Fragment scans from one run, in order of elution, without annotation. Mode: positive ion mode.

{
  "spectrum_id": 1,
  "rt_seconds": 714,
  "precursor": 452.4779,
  "ms2": [[168.0267, 99], [200.1916, 201], [230.2267, 100], [240.2574, 97], [276.0933, 97], [279.0907, 107], [327.7187, 108], [328.1651, 102], [380.3503, 107], [452.4792, 1000]]
}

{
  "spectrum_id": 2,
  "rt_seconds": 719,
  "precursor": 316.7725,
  "ms2": [[80.9347, 1000], [82.9287, 652], [148.0638, 402], [184.0932, 421], [198.8598, 482], [200.1065, 445], [230.1393, 530], [243.1580, 415], [273.1960, 408], [277.2855, 415]]
}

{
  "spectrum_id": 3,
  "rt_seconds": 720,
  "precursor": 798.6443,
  "ms2": [[122.0949, 188], [184.0693, 396], [256.8258, 180], [276.2646, 1000], [316.7796, 229], [342.3299, 236], [438.3924, 406], [600.5705, 432], [619.5870, 206], [781.6384, 198]]
}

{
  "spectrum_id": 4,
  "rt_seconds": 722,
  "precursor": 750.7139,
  "ms2": [[370.7379, 359], [374.7343, 386], [376.7223, 308], [428.6990, 683], [430.6944, 971], [432.6937, 1000], [434.6875, 450], [483.7037, 432], [486.6545, 322], [487.6946, 357]]
}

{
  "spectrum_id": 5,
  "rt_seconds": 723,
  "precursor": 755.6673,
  "ms2": [[196.8544, 283], [254.8222, 423], [256.8136, 401], [372.7378, 321], [374.7374, 506], [430.6943, 508], [432.6954, 535], [434.6941, 309], [486.6599, 572], [488.6554, 1000]]
}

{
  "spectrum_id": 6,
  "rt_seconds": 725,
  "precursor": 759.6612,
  "ms2": [[256.8152, 325], [374.7335, 289], [430.6976, 513], [432.6909, 419], [438.6920, 255], [488.6556, 667], [490.6524, 879], [546.6153, 1000], [548.6080, 855], [550.6047, 419]]
}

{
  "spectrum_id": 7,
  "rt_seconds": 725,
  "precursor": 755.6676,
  "ms2": [[256.8143, 420], [374.7292, 359], [376.7298, 260], [430.6998, 332], [432.6876, 924], [434.6858, 702], [486.6572, 651], [488.6534, 1000], [492.6504, 401], [544.6145, 343]]
}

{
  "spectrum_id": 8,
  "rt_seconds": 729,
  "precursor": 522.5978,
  "ms2": [[105.0595, 123], [127.1439, 127], [148.0009, 123], [200.8524, 121], [206.8926, 136], [231.0540, 123], [270.2894, 127], [270.3351, 123], [346.1167, 136], [522.5995, 1000]]
}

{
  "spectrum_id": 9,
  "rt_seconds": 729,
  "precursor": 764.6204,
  "ms2": [[254.8194, 642], [256.8150, 551], [372.7359, 537], [374.7304, 708], [430.7004, 730], [488.6520, 523], [490.6542, 606], [492.6506, 496], [548.6178, 581], [550.6085, 1000]]
}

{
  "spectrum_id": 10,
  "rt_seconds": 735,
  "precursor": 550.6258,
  "ms2": [[111.0751, 137], [168.0405, 149], [198.8543, 175], [233.0204, 155], [256.8206, 201], [271.0935, 143], [298.3394, 137], [315.1597, 135], [319.0694, 135], [550.6323, 1000]]
}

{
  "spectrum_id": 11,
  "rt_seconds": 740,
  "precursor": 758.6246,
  "ms2": [[256.8181, 367], [258.8108, 369], [372.7358, 348], [428.7032, 452], [430.6974, 358], [432.6951, 793], [488.6528, 852], [490.6528, 1000], [546.6072, 482], [548.6082, 659]]
}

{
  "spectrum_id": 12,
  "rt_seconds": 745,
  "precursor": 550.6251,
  "ms2": [[113.0491, 97], [198.8535, 90], [223.0869, 96], [228.2322, 102], [256.2607, 99], [256.8167, 160], [298.3466, 93], [428.2065, 91], [548.3474, 93], [550.6289, 1000]]
}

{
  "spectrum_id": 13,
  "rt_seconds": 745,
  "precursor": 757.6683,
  "ms2": [[198.8555, 193], [256.8177, 248], [374.7381, 174], [428.6958, 169], [430.6939, 239], [434.6872, 282], [488.6548, 611], [490.6537, 1000], [546.6149, 258], [548.6083, 217]]
}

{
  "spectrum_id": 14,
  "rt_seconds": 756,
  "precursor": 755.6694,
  "ms2": [[256.8167, 231], [374.7296, 390], [428.7020, 349], [430.6965, 300], [432.6912, 829], [434.6873, 312], [486.6562, 448], [488.6550, 1000], [490.6568, 965], [492.6516, 275]]
}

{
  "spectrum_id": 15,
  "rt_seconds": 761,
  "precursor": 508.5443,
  "ms2": [[98.9081, 118], [100.1000, 144], [140.8951, 206], [197.1082, 142], [241.1560, 124], [242.2839, 122], [256.2676, 151], [295.1475, 120], [337.1068, 122], [508.5473, 1000]]
}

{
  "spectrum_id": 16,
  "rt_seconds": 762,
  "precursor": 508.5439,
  "ms2": [[87.9791, 146], [88.0593, 131], [119.0386, 129], [168.0291, 127], [186.9737, 142], [256.2589, 152], [257.2598, 135], [285.2961, 127], [492.3740, 160], [508.5450, 1000]]
}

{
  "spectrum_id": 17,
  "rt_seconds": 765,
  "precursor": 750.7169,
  "ms2": [[256.8225, 373], [370.7406, 406], [372.7349, 378], [425.7416, 323], [428.6986, 524], [430.6978, 1000], [432.6953, 612], [483.7032, 746], [486.6576, 310], [510.5692, 333]]
}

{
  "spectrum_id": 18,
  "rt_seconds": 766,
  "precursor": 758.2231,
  "ms2": [[239.0930, 313], [281.0480, 303], [299.0597, 1000], [359.0290, 404], [361.0268, 353], [429.0898, 296], [430.6956, 375], [488.6566, 410], [490.6515, 462], [548.6113, 285]]
}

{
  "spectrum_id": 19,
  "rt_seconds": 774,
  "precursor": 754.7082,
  "ms2": [[256.8134, 233], [374.7345, 288], [376.7360, 205], [430.6915, 347], [432.6928, 1000], [434.6938, 342], [485.7020, 203], [486.6610, 207], [488.6573, 575], [490.6521, 367]]
}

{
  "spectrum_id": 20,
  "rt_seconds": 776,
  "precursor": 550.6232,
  "ms2": [[71.0689, 142], [138.8980, 155], [156.9101, 152], [177.1017, 135], [196.8611, 271], [256.8206, 155], [258.8111, 159], [282.3127, 184], [444.0687, 140], [550.6306, 1000]]
}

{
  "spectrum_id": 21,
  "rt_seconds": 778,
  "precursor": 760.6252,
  "ms2": [[254.8160, 432], [430.6960, 479], [434.6884, 388], [486.6624, 338], [488.6530, 456], [490.6510, 504], [494.6504, 331], [546.6119, 424], [548.6087, 1000], [550.6058, 333]]
}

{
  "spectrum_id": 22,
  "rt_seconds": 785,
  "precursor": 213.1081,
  "ms2": [[107.0476, 221], [131.0518, 189], [132.0553, 178], [135.0509, 194], [145.0648, 184], [146.0715, 221], [147.0846, 181], [173.0883, 360], [198.0873, 300], [213.1084, 1000]]
}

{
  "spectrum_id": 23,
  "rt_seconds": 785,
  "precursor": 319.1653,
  "ms2": [[107.0510, 138], [213.1082, 344], [222.1000, 92], [236.1028, 125], [237.1078, 189], [238.1055, 140], [278.1368, 291], [279.1393, 168], [302.1463, 127], [319.1642, 1000]]
}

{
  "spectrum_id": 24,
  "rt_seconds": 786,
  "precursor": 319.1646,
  "ms2": [[184.8898, 101], [212.0998, 139], [213.1072, 560], [214.1141, 114], [236.1031, 113], [237.1090, 296], [238.1015, 300], [277.1400, 111], [278.1364, 113], [319.1644, 1000]]
}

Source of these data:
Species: Porites
Mass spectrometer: maXis
Study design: Coral (Porites) samples were collected to allow 3D visualization of the coral metabolome.
This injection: material: coral tissue
Title: 3D Coral Metabolomics
Keywords: coral
Repository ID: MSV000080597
